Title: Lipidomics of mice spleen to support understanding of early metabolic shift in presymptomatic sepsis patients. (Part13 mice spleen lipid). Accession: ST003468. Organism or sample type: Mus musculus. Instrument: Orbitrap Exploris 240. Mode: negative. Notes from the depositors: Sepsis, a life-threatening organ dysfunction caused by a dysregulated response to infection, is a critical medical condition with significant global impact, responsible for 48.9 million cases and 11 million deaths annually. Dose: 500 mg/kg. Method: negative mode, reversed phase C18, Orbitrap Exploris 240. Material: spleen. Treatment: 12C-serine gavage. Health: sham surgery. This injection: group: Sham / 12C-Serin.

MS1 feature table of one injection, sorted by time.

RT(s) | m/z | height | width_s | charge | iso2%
846 | 756.591 | 1.7e5 | 7 | 1 | -
846 | 695.594 | 1.4e5 | 4 | 1 | -
847 | 1151.193 | 3.9e5 | 6 | - | -
847 | 692.620 | 2.4e5 | 4 | 1 | -
847 | 668.575 | 1.8e5 | 4 | - | -
847 | 1204.099 | 1.8e5 | 5 | 1 | -
847 | 1185.179 | 1.7e5 | 5 | 1 | 97
847 | 1268.071 | 1.5e5 | 7 | 1 | -
847 | 669.578 | 1.5e5 | 4 | 1 | -
847 | 682.591 | 1.1e5 | 3 | - | -
848 | 1153.191 | 6.2e5 | 5 | 1 | 52
848 | 1229.204 | 5.4e5 | 5 | 1 | 105
848 | 1152.196 | 4.6e5 | 5 | - | -
848 | 1098.202 | 3.8e5 | 9 | - | -
848 | 1206.099 | 2.5e5 | 5 | 1 | 54
848 | 1180.203 | 2.1e5 | 4 | 1 | 43
848 | 652.588 | 1.9e5 | 5 | 1 | -
848 | 1150.137 | 4.7e5 | 4 | 1 | 47
848 | 1148.144 | 3.3e5 | 3 | 1 | -
848 | 1139.241 | 3.3e5 | 3 | 1 | 84
848 | 1140.110 | 1.7e5 | 3 | 1 | 74
848 | 1138.108 | 1.1e5 | 3 | 1 | -
849 | 832.646 | 4.1e5 | 4 | 1 | 50
849 | 910.659 | 2.9e5 | 4 | 1 | -
849 | 1421.177 | 1.6e5 | 5 | 1 | -
849 | 859.659 | 1.3e5 | 3 | 1 | -
849 | 978.647 | 1.3e5 | 3 | - | -
849 | 389.076 | 1.0e5 | 3 | - | -
850 | 1319.256 | 2.8e5 | 3 | 1 | -
850 | 1423.177 | 2.2e5 | 7 | - | -
850 | 1362.212 | 1.9e5 | 3 | - | -
850 | 1372.175 | 1.5e5 | 12 | 1 | 63
850 | 995.078 | 1.2e5 | 4 | - | -
850 | 1243.237 | 3.5e5 | 4 | 1 | 65
850 | 1242.238 | 2.8e5 | 3 | - | -
850 | 1241.236 | 2.1e5 | 3 | - | -
850 | 521.083 | 2.1e5 | 8 | - | -
850 | 1270.238 | 1.4e5 | 8 | - | -
850 | 341.049 | 1.2e5 | 12 | - | -
850 | 1286.194 | 1.0e5 | 3 | 1 | -
851 | 888.669 | 1.8e5 | 8 | 1 | -
851 | 806.607 | 1.1e5 | 3 | - | -
852 | 1266.229 | 4.1e5 | 9 | 1 | 69
852 | 1426.184 | 2.2e5 | 7 | 1 | -
852 | 1145.094 | 2.1e5 | 5 | - | -
852 | 1018.739 | 1.5e5 | 4 | 1 | -
852 | 1143.206 | 1.3e5 | 3 | 1 | -
852 | 1348.325 | 7.3e5 | 4 | 1 | 80
852 | 1191.233 | 3.7e5 | 5 | 1 | 60
852 | 1100.195 | 2.7e5 | 9 | 1 | 60
852 | 1055.245 | 2.7e5 | 3 | 1 | 85
852 | 789.144 | 2.5e5 | 5 | - | -
852 | 1146.094 | 2.5e5 | 4 | 1 | 75
852 | 790.145 | 2.5e5 | 3 | 1 | -
852 | 1463.195 | 2.1e5 | 5 | - | -
852 | 877.142 | 1.5e5 | 5 | - | -
852 | 885.707 | 1.1e5 | 5 | - | -
852 | 862.653 | 1.1e5 | 4 | - | -
852 | 581.526 | 1.1e5 | 20 | - | -
853 | 240.059 | 6.9e5 | 4 | - | -
853 | 241.056 | 6.4e5 | 3 | - | -
853 | 203.087 | 6.1e5 | 4 | - | -
853 | 1347.323 | 5.4e5 | 4 | - | -
853 | 1025.249 | 3.7e5 | 3 | 1 | 99
853 | 678.604 | 3.5e5 | 3 | 1 | -
853 | 1100.272 | 3.1e5 | 3 | 1 | 51
853 | 1099.272 | 2.3e5 | 3 | - | -
853 | 1334.305 | 2.0e5 | 4 | 1 | -
853 | 989.647 | 2.0e5 | 5 | 1 | -
853 | 203.074 | 1.7e5 | 4 | - | -
853 | 508.876 | 1.6e5 | 8 | - | -
853 | 951.232 | 1.4e5 | 3 | - | -
853 | 758.605 | 1.3e5 | 4 | - | -
853 | 1433.320 | 1.3e5 | 3 | 1 | -
853 | 914.684 | 1.3e5 | 5 | - | -
853 | 1449.205 | 1.2e5 | 5 | 1 | -
853 | 1435.214 | 1.2e5 | 8 | - | -
853 | 201.071 | 1.2e5 | 5 | - | -
854 | 1420.246 | 5.8e5 | 5 | 1 | -
854 | 995.664 | 4.3e5 | 5 | 1 | 18
854 | 849.661 | 2.7e5 | 5 | 1 | 45
854 | 445.085 | 2.4e5 | 4 | - | -
854 | 1131.263 | 1.9e5 | 5 | 1 | -
854 | 1129.263 | 1.8e5 | 6 | 1 | -
854 | 876.680 | 1.7e5 | 5 | - | -
854 | 917.648 | 1.6e5 | 5 | 1 | -
854 | 1438.162 | 1.4e5 | 4 | 1 | -
854 | 1125.622 | 1.3e5 | 4 | - | -
854 | 227.495 | 1.1e5 | 5 | - | -
854 | 248.900 | 1.0e5 | 12 | - | -
854 | 1415.221 | 6.7e5 | 6 | 1 | 33
854 | 1461.197 | 2.6e5 | 7 | 1 | -
854 | 461.116 | 2.1e5 | 5 | - | -
854 | 1464.194 | 1.8e5 | 5 | 1 | -
854 | 1211.257 | 1.6e5 | 10 | 1 | -
854 | 1472.229 | 1.4e5 | 5 | - | -
854 | 1057.635 | 1.4e5 | 5 | 1 | -
854 | 507.121 | 1.1e5 | 7 | - | -
854 | 522.083 | 1.1e5 | 7 | - | -
854 | 1131.640 | 1.0e5 | 3 | - | -
855 | 1063.652 | 1.8e5 | 5 | 1 | -
855 | 239.949 | 1.3e5 | 8 | - | -
856 | 1307.186 | 5.8e5 | 8 | 1 | -
856 | 685.543 | 5.6e5 | 4 | 1 | -
856 | 756.371 | 3.9e5 | 3 | 1 | 94
856 | 766.400 | 3.2e5 | 3 | 1 | 82
856 | 221.025 | 2.8e5 | 13 | - | -
856 | 757.505 | 2.7e5 | 3 | 1 | -
856 | 219.845 | 2.4e5 | 12 | - | -
856 | 210.950 | 1.6e5 | 12 | - | -
856 | 256.955 | 1.5e5 | 12 | - | -
856 | 684.547 | 1.4e5 | 3 | - | -
856 | 1428.118 | 1.4e5 | 16 | 1 | 100
856 | 753.530 | 1.4e5 | 3 | - | -
856 | 1445.242 | 1.2e5 | 4 | 1 | -
856 | 1180.174 | 1.2e5 | 9 | - | -
856 | 760.367 | 1.2e5 | 3 | - | -
856 | 300.902 | 1.0e5 | 75 | - | -
856 | 803.106 | 9.9e4 | 8 | - | -
857 | 1354.192 | 4.6e5 | 14 | 1 | -
857 | 1265.228 | 2.9e5 | 12 | - | -
857 | 893.155 | 2.8e5 | 6 | 1 | 63
857 | 968.193 | 2.6e5 | 10 | - | -
857 | 1365.208 | 2.5e5 | 7 | - | -
857 | 1162.164 | 2.3e5 | 5 | - | -
857 | 1253.214 | 1.9e5 | 10 | - | -
857 | 1415.152 | 1.9e5 | 3 | 1 | -
857 | 1286.192 | 1.4e5 | 4 | - | -
857 | 1358.187 | 1.3e5 | 10 | 1 | -
857 | 1326.198 | 1.2e5 | 5 | 1 | 92
857 | 938.684 | 1.7e5 | 5 | 1 | 34
857 | 221.842 | 1.6e5 | 11 | - | -
857 | 1143.205 | 1.3e5 | 4 | - | -
857 | 1145.203 | 1.3e5 | 4 | 1 | -
857 | 1483.142 | 1.0e5 | 10 | 1 | -
859 | 1257.287 | 7.5e5 | 4 | 1 | 104
859 | 1266.175 | 7.2e5 | 3 | 1 | -
859 | 1276.212 | 4.6e5 | 4 | 1 | -
859 | 1258.151 | 3.4e5 | 4 | 1 | 95
859 | 1256.152 | 1.9e5 | 3 | 1 | -
859 | 743.603 | 1.1e5 | 3 | - | -
859 | 1185.324 | 1.0e5 | 3 | 1 | 79
861 | 215.868 | 1.2e5 | 11 | - | -
861 | 205.840 | 1.6e5 | 10 | - | -
863 | 771.478 | 8.3e5 | 5 | 1 | 69
863 | 781.507 | 7.7e5 | 4 | 1 | 44
863 | 791.536 | 5.0e5 | 4 | 1 | -
863 | 1353.192 | 3.4e5 | 19 | - | -
863 | 1357.187 | 2.3e5 | 14 | - | -
863 | 1346.159 | 2.3e5 | 10 | 1 | 53
863 | 1330.213 | 2.2e5 | 3 | 1 | 71
863 | 646.613 | 1.7e5 | 3 | - | -
863 | 762.580 | 1.7e5 | 5 | - | -
863 | 1344.162 | 1.6e5 | 16 | - | -
863 | 1414.155 | 1.5e5 | 7 | - | -
863 | 299.002 | 1.5e5 | 11 | - | -
863 | 763.582 | 1.3e5 | 4 | - | -
863 | 1268.230 | 1.3e5 | 8 | - | -
863 | 807.455 | 1.2e5 | 3 | 1 | 85
863 | 647.616 | 1.2e5 | 4 | - | -
863 | 786.630 | 1.2e5 | 3 | - | -
863 | 927.512 | 1.1e5 | 3 | 1 | -
863 | 859.525 | 1.1e5 | 4 | 1 | -
863 | 914.688 | 1.1e5 | 5 | - | -
863 | 826.632 | 1.0e5 | 3 | - | -
863 | 1413.160 | 1.0e5 | 5 | - | -
863 | 806.595 | 5.0e5 | 3 | 1 | 20
863 | 1421.176 | 3.5e5 | 7 | 1 | -
863 | 718.616 | 1.9e5 | 3 | 1 | -
863 | 493.242 | 1.8e5 | 5 | 1 | -
864 | 734.591 | 5.7e5 | 3 | 1 | 11
864 | 1397.234 | 2.1e5 | 6 | - | -
864 | 261.892 | 1.9e5 | 10 | - | -
864 | 502.137 | 1.6e5 | 10 | - | -
864 | 207.837 | 1.4e5 | 11 | - | -
864 | 755.492 | 1.3e5 | 3 | - | -
864 | 263.889 | 1.3e5 | 11 | - | -
864 | 504.135 | 1.2e5 | 7 | - | -
864 | 1366.204 | 1.1e5 | 16 | - | -
864 | 745.464 | 1.1e5 | 3 | - | -
864 | 800.617 | 1.1e5 | 5 | - | -
865 | 873.676 | 4.9e5 | 3 | 1 | 18
865 | 992.661 | 3.1e5 | 4 | 1 | -
865 | 1371.169 | 2.2e5 | 33 | 1 | 63
865 | 679.582 | 1.8e5 | 3 | - | -
865 | 1343.160 | 1.8e5 | 10 | - | -
865 | 914.642 | 1.3e5 | 3 | - | -
865 | 229.920 | 1.2e5 | 10 | - | -
865 | 986.646 | 1.0e5 | 4 | - | -
865 | 1345.160 | 2.4e5 | 9 | - | -
865 | 1301.245 | 2.4e5 | 5 | 1 | -
865 | 1225.226 | 1.9e5 | 5 | 1 | 80
865 | 1313.203 | 1.8e5 | 6 | 1 | -
865 | 1444.076 | 1.0e5 | 7 | - | -
866 | 1099.199 | 5.7e5 | 4 | 1 | -
866 | 1223.226 | 1.5e5 | 5 | 1 | -
866 | 850.630 | 1.2e5 | 3 | - | -
867 | 1309.184 | 7.8e5 | 12 | 1 | 57
867 | 1189.246 | 7.1e5 | 5 | 1 | 57
867 | 1097.201 | 4.9e5 | 4 | 1 | -
